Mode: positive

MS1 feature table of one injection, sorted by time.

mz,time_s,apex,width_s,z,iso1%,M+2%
231.047,440,3.5e1,6,-,-,-
177.056,440,5.1e1,4,-,-,-
231.050,440,4.4e1,7,-,-,-
262.968,440,4.2e1,6,-,-,-
396.224,440,3.9e1,4,-,-,-
186.976,441,8.0e1,11,-,-,-
140.952,441,9.7e1,19,-,-,-
154.965,442,6.0e1,4,-,-,-
182.964,444,6.3e1,7,-,-,-
149.023,444,4.2e1,11,-,-,-
222.180,448,3.6e1,5,-,-,-
661.251,450,4.8e1,7,-,-,-
390.976,451,5.0e1,5,-,-,-
286.958,451,5.7e1,3,-,-,-
284.959,451,4.8e1,5,-,-,-
220.080,451,3.7e1,5,-,-,-
140.992,455,9.4e1,27,-,-,-
158.962,456,9.8e1,89,-,-,-
178.990,456,5.7e1,43,-,-,-
227.123,456,5.2e1,3,-,-,-
846.330,457,4.8e1,7,-,-,-
847.344,457,3.8e1,6,-,-,-
141.982,459,3.7e1,8,-,-,-
154.967,461,7.2e1,48,-,-,-
177.054,461,5.3e1,23,-,-,-
297.082,463,4.0e1,12,-,-,-
137.964,464,7.5e1,264,-,-,-
182.962,464,6.3e1,42,-,-,-
140.952,465,9.6e1,80,-,-,-
149.933,466,9.3e1,251,-,-,-
408.987,467,1.0e2,3,-,-,-
562.144,467,7.1e1,7,-,-,-
140.994,467,9.0e1,9,-,-,-
410.987,467,4.9e1,10,-,-,-
482.222,468,3.5e1,6,-,-,-
141.958,468,6.0e1,12,-,-,-
187.924,468,4.6e1,10,-,-,-
408.991,469,9.2e1,9,-,-,-
521.115,470,5.5e1,7,1,19,40
142.988,470,3.8e1,3,-,-,-
